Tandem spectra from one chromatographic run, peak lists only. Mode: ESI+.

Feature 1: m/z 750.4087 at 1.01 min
ProductMz,abundance
693.3508,36
694.3538,28
709.3835,1000
710.3864,424
711.3831,455
712.3857,185
713.3854,26
750.4114,21

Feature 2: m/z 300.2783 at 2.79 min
ProductMz,abundance
101.0074,56
140.1440,127
160.9558,37
162.9722,44
163.1092,34
174.0305,33
180.9908,34
197.9386,40
209.1502,36
225.8968,36
235.9616,47
239.0995,39
257.1129,44
257.9689,35
281.2467,56
283.1721,38
283.9275,34
300.2786,1000

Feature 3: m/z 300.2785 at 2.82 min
ProductMz,abundance
140.1416,81
162.9775,68
171.1257,24
180.0148,24
209.1535,28
210.1650,27
222.0148,47
227.1878,29
235.1657,45
240.9894,84
253.1962,28
258.2439,33
261.1823,28
263.7341,32
285.0621,24
298.2182,25
298.3420,25
300.2778,1000

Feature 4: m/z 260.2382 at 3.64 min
ProductMz,abundance
95.0860,83
101.9509,95
102.0019,117
113.0668,72
123.0157,104
132.0794,88
133.0873,97
146.0938,85
153.1248,85
162.9688,76
180.9934,80
185.1837,81
187.0572,81
198.9591,74
216.9356,108
258.1081,113
258.2817,408
260.2368,1000

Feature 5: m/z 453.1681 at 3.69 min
ProductMz,abundance
264.9779,76
301.1811,61
318.0630,68
408.8741,58
442.0979,73
449.9228,58
451.2178,109
453.1656,1000

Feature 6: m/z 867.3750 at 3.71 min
ProductMz,abundance
208.9344,32
438.1975,61
452.0399,39
453.1659,1000
454.1042,35
454.1668,295
455.1700,216
525.8652,37
615.0746,33
651.7010,36
664.7266,29
668.9203,30
742.4056,37
758.2262,29
758.9882,32
764.7783,32
813.5601,38
865.0670,29

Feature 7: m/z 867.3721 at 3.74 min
ProductMz,abundance
101.1273,21
294.9412,20
437.1880,42
437.2195,29
453.1662,1000
454.1710,243
455.1698,169
567.0799,21
600.9269,23
691.8086,21

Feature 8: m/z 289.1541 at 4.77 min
ProductMz,abundance
123.1173,75
131.0817,75
136.9847,72
146.1141,73
158.1201,73
189.1590,72
198.0030,76
211.0980,72
214.9206,69
220.9301,80
224.9912,80
232.0038,86
233.0930,240
251.0977,112
267.1077,76
273.2147,107
286.3175,66
289.1528,1000

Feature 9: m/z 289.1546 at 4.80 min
ProductMz,abundance
114.0594,69
142.1241,57
162.1371,78
177.0262,60
193.9686,62
204.9296,68
220.9418,69
226.9270,60
227.1279,68
230.8866,148
233.0907,262
233.1421,65
234.0912,111
253.2153,63
269.1348,75
273.2153,113
287.3200,75
289.1548,1000

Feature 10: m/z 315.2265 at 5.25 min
ProductMz,abundance
149.0661,82
183.2089,72
191.0688,100
193.1874,69
217.8362,96
230.9559,80
236.9099,92
238.1246,94
248.9229,72
249.0800,74
257.1062,111
257.1860,91
258.2883,71
276.0479,78
283.2066,96
287.8914,78
313.2066,89
315.2238,1000

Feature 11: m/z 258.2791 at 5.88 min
ProductMz,abundance
109.1046,37
111.1158,28
146.0831,37
148.1252,31
165.0699,35
167.1297,40
186.9241,34
187.0085,35
194.2101,32
197.9529,30
199.8813,28
207.1740,26
219.0930,35
240.1874,34
255.0876,34
256.2605,65
256.2956,58
258.2792,1000

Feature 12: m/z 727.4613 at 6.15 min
ProductMz,abundance
133.0878,54
169.8212,43
184.0830,43
267.9671,52
380.9168,51
405.2886,43
441.2956,42
499.7815,41
504.3033,58
513.3224,38
543.8026,44
585.8888,40
627.7819,44
669.1174,43
675.4130,39
706.9575,44
724.5438,42
727.4606,1000

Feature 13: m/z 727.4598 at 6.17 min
ProductMz,abundance
133.9802,43
177.1425,48
291.2279,46
335.1835,38
335.2199,48
369.2153,63
375.2130,49
419.2382,47
419.2830,40
577.4794,44
604.4461,38
611.6260,47
614.0994,48
642.9325,42
643.8665,44
697.3754,42
723.4417,41
727.4595,1000

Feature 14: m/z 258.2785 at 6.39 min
ProductMz,abundance
119.0810,59
121.1006,55
133.0534,62
134.0908,75
135.1183,73
139.1432,56
172.0199,67
179.9695,64
183.0692,60
203.1783,61
207.1780,59
214.9149,59
215.0812,52
220.2520,71
240.1347,59
256.2648,78
256.2960,75
258.2794,1000

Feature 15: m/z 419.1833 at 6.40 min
ProductMz,abundance
123.0688,171
125.0350,167
155.0718,294
216.9299,186
220.8639,143
289.1834,175
293.1324,167
329.1909,171
333.1932,159
350.8975,159
355.1973,163
361.9432,147
375.1782,163
383.1772,234
394.0606,190
417.1461,301
417.2314,194
419.1801,1000

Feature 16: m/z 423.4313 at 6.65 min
ProductMz,abundance
94.0624,48
140.1425,143
141.1462,70
222.9128,54
278.1726,49
288.9183,84
301.1406,49
323.2459,59
339.0759,62
351.8748,66
377.0780,57
386.1914,51
389.7313,51
389.7863,54
400.3882,52
420.2485,60
421.1905,50
423.4309,1000

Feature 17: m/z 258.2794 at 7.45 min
ProductMz,abundance
97.1014,64
134.9403,62
135.1194,64
137.0943,75
138.1356,61
151.1146,70
174.1120,51
178.8286,71
189.0826,67
207.1838,57
209.0990,65
211.1762,75
224.8034,51
253.1964,61
256.2617,104
258.2809,1000

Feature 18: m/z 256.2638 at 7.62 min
ProductMz,abundance
102.0925,21
111.1178,23
113.8810,24
116.1027,21
124.9772,19
133.0879,22
140.9167,20
149.1321,24
151.0953,26
154.0450,25
155.1487,20
162.1499,24
208.1819,21
237.1770,20
240.0793,18
240.2644,35
256.2633,1000

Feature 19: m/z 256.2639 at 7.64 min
ProductMz,abundance
103.0935,13
119.0833,13
121.0986,17
123.1175,14
144.1402,18
151.1490,21
155.1811,16
163.1603,16
189.1556,17
193.9523,13
194.8736,17
214.8627,13
220.2198,13
231.9558,13
235.8917,14
254.1921,14
254.2460,14
256.2639,1000

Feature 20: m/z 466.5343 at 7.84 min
ProductMz,abundance
129.9896,66
195.1011,48
199.0995,78
240.2641,47
242.7323,58
321.3087,53
325.9201,53
331.9155,56
333.0950,48
357.4136,48
433.4355,58
463.2682,52
463.3069,86
463.7438,53
463.7848,178
464.3019,124
464.7902,47
466.5360,1000

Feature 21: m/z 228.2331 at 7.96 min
ProductMz,abundance
97.1066,49
114.9584,50
128.9501,43
129.9452,48
145.9292,131
152.1171,62
158.9600,50
162.9367,44
163.9418,58
167.1014,53
176.1165,57
178.9672,62
182.9645,44
186.9561,48
209.0791,50
210.2203,51
212.1320,52
228.2319,1000

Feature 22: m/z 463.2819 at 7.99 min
ProductMz,abundance
140.1382,277
155.0744,331
200.9322,295
259.9261,265
270.3184,241
277.0516,259
289.1938,271
302.0806,307
325.1414,217
327.9431,217
337.1726,217
381.2710,229
395.2235,247
403.1245,271
418.2163,229
460.7962,325
461.2781,229
463.2847,1000

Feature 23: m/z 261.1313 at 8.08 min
ProductMz,abundance
74.0395,70
129.9880,98
151.0092,93
169.0155,68
177.0099,81
187.0610,75
208.1415,82
214.8768,63
240.2672,97
243.2472,77
258.9191,100
259.0756,57
259.1575,73
259.2839,318
261.1306,1000

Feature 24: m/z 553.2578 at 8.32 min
ProductMz,abundance
158.9596,45
226.9508,54
230.9228,46
314.8802,42
319.8262,44
343.8191,50
369.1729,42
388.0465,60
419.1795,76
485.8202,49
492.2062,47
496.0375,59
508.9666,44
514.9739,42
538.5197,52
551.0854,53
551.3511,204
553.2566,1000

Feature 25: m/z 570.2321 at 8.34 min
ProductMz,abundance
155.9627,105
191.1515,100
226.9502,167
270.9858,110
362.9188,194
363.9297,100
392.8601,113
418.8873,148
420.8938,105
421.2532,113
431.9119,162
434.9284,116
481.9762,105
485.2632,110
485.2939,140
499.1363,119
525.8340,124
570.2294,1000

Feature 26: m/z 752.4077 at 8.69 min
ProductMz,abundance
178.1084,103
251.8559,84
377.1515,124
437.1781,117
447.1635,82
546.2201,101
683.4337,120
693.3551,92
694.1743,105
701.7458,84
708.7067,86
709.3812,1000
710.3817,841
710.6366,119
711.3795,755
712.3844,331
713.3976,111
750.5065,107

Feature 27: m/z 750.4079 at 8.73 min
ProductMz,abundance
115.0764,88
209.1359,85
227.1998,81
276.9119,99
281.0873,72
300.9844,74
344.8199,95
426.9669,87
634.8928,85
683.4359,102
694.3351,85
709.3783,1000
710.3837,456
711.3793,669
712.3820,272
746.8766,80
748.7081,74
750.4184,76

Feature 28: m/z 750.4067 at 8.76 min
ProductMz,abundance
106.9531,93
294.9415,73
337.8483,72
554.2717,75
653.3167,73
659.8107,78
687.8574,72
695.3538,81
705.2859,73
708.0318,86
709.3773,1000
710.0616,72
710.1888,73
710.3800,439
711.3777,683
712.2961,73
712.3852,198
713.3978,80

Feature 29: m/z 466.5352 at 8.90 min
ProductMz,abundance
174.0988,20
215.9577,22
242.2824,20
243.1387,22
243.2939,18
260.9825,19
265.9673,19
270.3219,19
360.2526,19
362.1666,20
375.8492,22
409.5027,20
422.7254,23
463.2742,48
463.3230,19
463.7865,53
464.7903,23
466.5325,1000

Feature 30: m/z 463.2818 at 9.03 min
ProductMz,abundance
130.9863,235
137.0035,216
177.1135,259
184.8862,241
217.1969,228
227.1312,290
228.8953,222
297.2949,228
301.2751,216
302.8282,253
324.8830,216
371.1111,278
389.7068,253
395.2036,241
399.2536,271
419.8051,302
450.7940,315
463.2881,1000

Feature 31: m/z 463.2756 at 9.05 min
ProductMz,abundance
140.1452,347
141.9700,396
168.9768,446
183.0585,436
190.9811,654
242.2840,1000
263.8553,347
327.9356,495
393.2315,376
403.2361,386
403.8238,386
408.0905,366
418.2160,525
436.4951,476
461.1810,297
461.3106,624

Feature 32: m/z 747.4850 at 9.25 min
ProductMz,abundance
226.9494,67
227.9523,43
260.8864,45
385.2340,128
386.2423,46
467.8251,45
584.8687,58
653.3109,71
693.3536,88
694.3408,51
709.2940,43
709.3793,1000
710.3849,504
711.3799,327
712.3962,47
734.3985,41
743.6884,41
745.4790,54

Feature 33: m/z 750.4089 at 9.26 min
ProductMz,abundance
219.1577,29
333.0699,50
385.1747,36
385.2421,75
430.2761,29
635.4404,35
653.3167,36
693.3486,70
694.3513,40
696.3495,35
709.3799,1000
710.3836,489
711.3788,567
711.4789,46
712.3804,217
713.3670,36
714.3914,30
750.4080,60

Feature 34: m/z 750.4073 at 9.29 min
ProductMz,abundance
144.1145,21
158.9646,21
161.1148,27
226.9545,47
385.2308,43
592.8994,20
635.4244,20
653.3065,24
693.3427,35
695.3468,24
709.1094,21
709.3791,1000
710.3793,531
711.3771,568
712.3844,235
713.3808,40
747.4368,23
750.4144,46

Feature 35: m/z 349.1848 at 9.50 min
ProductMz,abundance
62.9563,60
129.9835,45
171.0268,54
190.9178,55
218.1687,57
251.1263,45
271.8615,65
307.2459,65
311.0954,50
331.7561,62
346.2483,45
347.0894,44
347.1339,46
347.1673,73
347.2595,59
347.2964,36
349.1827,1000

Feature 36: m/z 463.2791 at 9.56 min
ProductMz,abundance
186.1326,164
256.9562,148
327.8952,168
327.9283,176
328.8799,238
386.2409,184
393.2061,127
460.3076,184
460.3592,172
461.0598,180
461.1752,143
461.4573,143
463.2761,1000

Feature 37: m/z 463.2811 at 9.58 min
ProductMz,abundance
57.9800,727
156.1540,800
187.2339,873
199.0094,691
220.1010,636
226.9476,800
241.8862,1000
259.9382,636
271.1461,636
325.9700,782
327.9349,818
331.0708,764
386.2409,636
399.2406,745
460.1671,836
460.2098,636
461.2537,963
461.3633,909

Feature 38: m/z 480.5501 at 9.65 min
ProductMz,abundance
154.0647,17
155.1437,18
157.0808,18
166.0839,18
197.0856,18
209.0385,22
211.1704,21
212.2332,21
255.2145,17
270.3181,16
272.3146,18
401.9980,18
409.3377,24
438.1390,21
464.5159,21
477.2791,18
478.7838,17
480.5493,1000

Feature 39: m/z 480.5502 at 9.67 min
ProductMz,abundance
187.9624,23
188.1043,21
228.2785,21
256.2956,21
265.9547,21
344.2555,28
347.2050,25
407.2511,21
415.2100,20
433.2003,22
463.8005,21
464.8813,25
471.6516,22
477.2859,31
478.2792,28
478.5535,23
478.7331,27
480.5510,1000

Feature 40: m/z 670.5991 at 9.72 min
ProductMz,abundance
173.1258,127
196.9738,104
226.9514,172
228.9582,129
362.9273,116
430.9058,100
446.3784,311
447.3901,241
465.2149,143
467.8159,98
469.9171,131
534.3482,112
591.3113,120
601.1973,127
637.3929,118
667.3931,172
668.3146,110
670.5950,1000

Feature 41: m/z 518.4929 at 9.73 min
ProductMz,abundance
154.1215,534
184.8832,398
225.9686,379
231.0802,495
265.2860,563
270.2820,388
282.3268,466
319.1220,398
331.2487,398
385.1509,379
405.8418,388
486.8167,466
503.3056,466
504.3097,418
515.3356,437
515.7921,466
516.5133,718
518.4915,1000

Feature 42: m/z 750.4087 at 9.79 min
ProductMz,abundance
158.9678,21
226.9487,24
455.3026,23
631.4299,29
655.3227,21
657.2292,20
679.5443,22
693.3516,23
694.3506,29
695.3391,44
709.3825,1000
710.3858,451
711.3835,594
712.3823,201
713.3888,34
750.4120,22

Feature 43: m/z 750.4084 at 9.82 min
ProductMz,abundance
226.9510,24
693.3522,25
694.3528,27
695.3367,46
709.3798,1000
710.3829,537
711.3815,675
711.4727,23
712.3841,213
713.3812,52
747.8592,23
750.4053,50

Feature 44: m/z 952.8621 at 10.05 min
ProductMz,abundance
158.9626,67
172.1065,65
226.9515,183
252.8803,67
324.2308,75
395.2674,67
413.2674,142
415.0805,67
442.8691,75
452.3751,68
456.9299,93
472.8975,67
477.3268,83
479.3073,67
480.5509,1000
481.5531,445
482.5501,102
637.3996,65

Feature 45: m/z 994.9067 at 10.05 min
ProductMz,abundance
226.9485,177
243.0586,99
243.9406,103
422.8860,95
430.9187,131
445.9145,91
468.8680,91
473.3207,159
495.3010,310
496.3050,129
518.3699,123
519.3732,153
520.3752,103
522.5941,1000
523.5998,418
524.6040,106
990.8007,110
994.9105,110

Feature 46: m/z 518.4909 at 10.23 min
ProductMz,abundance
129.9882,260
159.9601,189
200.0980,203
224.1833,245
226.9588,170
227.9578,156
244.9672,179
270.3179,264
279.2057,179
348.7826,198
349.1804,170
406.2152,189
453.1610,160
453.2101,170
459.2807,226
503.3002,165
515.3401,160
518.4880,1000

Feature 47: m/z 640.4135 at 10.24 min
ProductMz,abundance
199.0886,191
226.9448,291
269.0600,204
283.2602,352
284.2768,183
285.2642,222
328.2674,178
329.2129,196
338.1306,183
359.3092,196
362.9211,213
424.4831,204
510.8280,178
555.2008,200
606.9103,196
638.3613,204
638.8115,187
640.4148,1000

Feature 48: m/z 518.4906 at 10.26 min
ProductMz,abundance
127.1491,806
149.0931,597
189.0989,731
262.2477,627
265.1661,657
270.3102,1000
275.1001,642
305.1249,567
341.0313,702
341.1195,716
362.9169,582
385.1626,597
393.2036,597
449.5393,731
485.7853,612
486.7947,597
503.2928,657
516.5381,791

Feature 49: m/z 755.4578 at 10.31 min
ProductMz,abundance
226.9507,122
230.1522,96
243.9462,100
291.8563,112
343.7416,98
362.9041,98
479.3233,96
556.8895,114
617.4225,102
655.3112,98
696.3525,106
709.3840,98
710.3806,634
711.3797,1000
712.3762,760
712.5140,140
713.3854,132
755.4491,199

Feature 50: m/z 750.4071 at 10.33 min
ProductMz,abundance
158.9641,42
226.9552,78
321.8801,48
329.1117,42
336.6975,43
337.9952,42
622.3391,42
693.3567,112
694.3409,45
695.3513,45
709.3791,1000
710.3851,411
711.2830,42
711.3783,692
711.4689,44
712.3810,212
748.0966,46
750.4132,48

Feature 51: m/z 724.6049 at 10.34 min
ProductMz,abundance
131.9995,346
158.9662,438
205.9225,431
226.9501,477
265.9610,377
404.3200,362
408.9917,385
443.3664,500
468.7898,423
486.3782,508
593.8054,346
685.4118,492
685.4448,754
686.4336,446
721.5294,738
721.6445,438
722.5001,500
724.6100,1000

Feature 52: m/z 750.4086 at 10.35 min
ProductMz,abundance
129.9929,43
258.1710,48
341.2232,45
413.2537,38
453.8040,40
496.8327,37
642.6208,42
683.4390,41
693.3494,68
694.3412,47
695.3480,45
709.3806,1000
710.3807,494
711.3841,359
712.3824,179
746.6170,52
746.8511,42
750.4020,50

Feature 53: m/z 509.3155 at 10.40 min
ProductMz,abundance
195.1426,60
209.0381,44
243.1259,48
256.2548,52
401.3630,53
440.9756,45
442.2972,46
463.0620,45
469.3403,45
470.3541,47
496.8751,51
506.3293,70
506.5637,45
507.3221,280
507.5514,64
507.5793,71
507.8062,112
509.3141,1000

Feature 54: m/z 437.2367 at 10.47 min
ProductMz,abundance
129.9857,96
149.0249,66
188.9932,96
242.9338,68
253.8680,70
284.8101,66
315.1063,78
320.8724,120
328.3859,83
345.8703,85
346.7815,65
351.0903,66
362.3292,78
371.1602,79
375.2280,70
434.2065,78
435.2792,74
437.2335,1000

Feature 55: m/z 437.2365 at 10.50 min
ProductMz,abundance
173.0786,84
177.0999,76
184.8896,227
186.8911,73
203.1356,76
252.8795,74
311.2917,73
320.8565,78
322.8730,74
353.1219,92
369.8271,88
371.1649,78
374.2532,145
400.2596,94
406.2065,76
410.9778,82
435.2273,94
437.2351,1000

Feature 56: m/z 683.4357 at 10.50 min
ProductMz,abundance
121.0655,93
226.9540,141
252.8802,88
267.1759,78
286.1956,88
287.1593,78
308.9435,103
348.8266,90
511.3761,78
515.2856,84
520.5851,90
523.3815,81
591.5191,78
614.3333,105
649.9504,78
679.4272,141
681.3652,114
683.4346,1000

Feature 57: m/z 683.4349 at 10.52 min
ProductMz,abundance
129.9859,54
265.9677,67
359.1997,64
388.8473,70
389.2281,69
411.1317,57
439.1923,54
482.3090,55
529.5244,56
544.8525,62
545.0849,59
583.3678,65
613.3415,81
614.3423,89
618.9970,66
670.9830,69
681.4606,67
683.4327,1000

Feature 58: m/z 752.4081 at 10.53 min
ProductMz,abundance
197.9668,108
265.9610,186
320.8633,102
333.2007,90
440.9474,90
446.8851,100
522.4630,104
553.8650,100
565.7692,96
584.3922,116
683.4391,161
693.3402,108
709.3818,1000
710.3862,553
711.3829,778
712.3862,306
713.3849,200
750.7663,92

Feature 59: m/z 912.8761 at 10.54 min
ProductMz,abundance
129.9837,29
158.9661,27
226.9528,62
304.9934,26
314.9869,26
362.7735,31
362.9202,25
371.8247,25
430.8713,26
431.2762,26
441.3032,67
494.5649,1000
495.5673,415
496.5701,137
498.5374,26
498.9419,34
650.8427,29
909.5849,26

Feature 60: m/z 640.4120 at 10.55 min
ProductMz,abundance
108.0822,275
158.9625,295
184.8917,322
226.0677,342
226.9446,275
256.9603,315
258.1101,342
265.9612,342
283.2628,315
294.9422,342
305.1568,288
555.3701,315
569.3129,523
569.3686,396
570.3156,275
631.9340,295
638.6777,396
640.4149,1000

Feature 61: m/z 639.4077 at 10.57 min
ProductMz,abundance
158.9601,119
162.9997,94
223.1410,94
227.9532,102
265.9474,102
283.2724,158
298.9608,94
311.3005,102
337.7896,100
430.9444,98
436.4943,96
469.9357,94
527.0165,98
569.3120,256
570.3157,106
637.3698,106
637.6184,100
639.4051,1000

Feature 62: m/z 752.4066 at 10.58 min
ProductMz,abundance
158.9631,239
207.1348,94
226.9492,202
227.9622,105
267.1660,147
271.0774,110
277.1900,90
331.2243,142
344.2176,116
430.9129,151
510.3232,125
584.3572,92
683.4257,90
686.4693,107
709.3768,1000
710.3807,695
711.3765,434
712.3777,206

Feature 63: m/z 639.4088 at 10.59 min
ProductMz,abundance
129.1067,90
138.9131,81
156.0844,90
158.9613,166
186.0838,102
209.7928,88
264.9034,80
265.8988,80
265.9686,80
283.2737,85
344.2693,83
434.8866,90
437.9967,100
569.3105,96
571.3188,100
587.3585,85
637.3607,90
639.4051,1000

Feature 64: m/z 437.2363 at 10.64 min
ProductMz,abundance
165.0161,153
172.9688,103
184.8914,101
214.2494,103
217.1059,130
233.0085,108
252.8668,96
255.1351,117
260.9923,144
315.1596,125
320.8583,254
371.1414,110
375.2400,113
379.0703,108
394.2583,103
416.2402,98
434.2076,130
437.2373,1000

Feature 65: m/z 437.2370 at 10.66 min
ProductMz,abundance
149.0256,43
200.2365,41
211.1393,48
265.0310,52
267.1640,41
282.9569,44
286.3113,45
301.1791,43
320.8630,134
321.1637,43
351.2000,44
372.8278,44
400.2892,45
421.3776,44
434.2498,45
434.7462,47
435.3439,47
437.2365,1000

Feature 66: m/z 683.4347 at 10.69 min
ProductMz,abundance
150.1277,66
226.9496,127
264.1365,70
321.1018,68
336.9309,62
362.9282,82
372.9686,62
474.9587,74
475.3014,70
492.8955,69
535.8260,64
539.3701,84
612.2952,64
613.3264,117
639.3289,79
649.7579,70
681.4376,88
683.4333,1000

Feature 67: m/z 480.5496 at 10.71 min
ProductMz,abundance
107.0867,60
128.9573,45
206.8739,48
209.0379,41
210.1155,44
232.1337,52
271.1459,47
284.3328,59
318.9221,43
362.9653,43
368.6828,43
441.2952,535
441.9913,47
442.2994,177
443.3080,62
477.3129,103
478.3166,107
480.5474,1000

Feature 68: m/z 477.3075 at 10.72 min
ProductMz,abundance
103.0395,944
134.9993,778
178.1128,834
200.9682,667
226.9540,722
228.2745,1000
235.0569,667
242.2885,704
270.9493,1000
307.1962,722
313.0986,834
337.1464,722
339.0083,870
474.3061,778
474.3483,834
475.2592,870
475.3284,685
477.3127,889

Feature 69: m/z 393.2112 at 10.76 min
ProductMz,abundance
158.9623,157
176.8932,75
219.9592,58
226.9482,161
242.9118,62
319.1747,66
323.0980,66
337.2811,63
348.7927,69
351.8174,68
376.1611,57
390.2560,54
391.1601,80
391.2046,123
393.2069,1000

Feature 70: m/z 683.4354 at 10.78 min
ProductMz,abundance
226.9488,270
252.8880,58
265.9616,120
273.1810,63
281.8475,61
294.9369,103
355.9687,70
362.9359,81
386.1771,53
460.8832,100
497.1532,54
547.6778,58
566.8745,78
601.2765,57
617.2074,57
681.5864,79
681.7039,58
683.4287,1000

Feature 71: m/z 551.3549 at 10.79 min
ProductMz,abundance
90.9702,66
129.9965,72
163.0907,74
226.9503,143
254.2805,79
345.9171,71
441.3009,77
460.7978,79
465.2689,79
481.2618,142
482.2561,100
492.5443,66
508.2688,82
508.4079,69
543.8698,71
549.2812,68
549.3488,182
551.3531,1000

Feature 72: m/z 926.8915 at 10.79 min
ProductMz,abundance
226.9483,119
228.9542,95
237.1513,105
252.8817,156
306.9061,93
362.9296,93
371.1702,107
453.8094,89
493.5652,107
494.5615,1000
495.5663,404
496.5706,176
505.3341,89
526.8319,99
540.8863,93
787.5930,93
860.2483,91
923.0078,158

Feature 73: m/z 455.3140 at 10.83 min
ProductMz,abundance
200.1232,38
203.9337,34
226.2560,39
286.8293,34
295.0751,34
315.1570,73
318.7134,39
320.8741,49
329.1767,34
329.2524,43
371.2066,42
385.2371,37
390.2534,35
413.2773,52
435.4561,38
452.3543,37
453.3013,67
455.3134,1000

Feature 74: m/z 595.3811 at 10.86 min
ProductMz,abundance
158.9657,74
173.0762,70
184.8902,65
226.9519,269
320.8685,80
354.9087,70
399.3410,70
437.2065,70
456.8374,83
457.3206,68
497.3511,68
525.2919,186
525.8531,74
553.4294,76
592.3958,74
592.6436,100
593.5751,102
595.3828,1000

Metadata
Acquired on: maXis
Run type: blank
Method: LC-ESI-qToF MS/MS, maXis
Dataset: Cyanobacteria
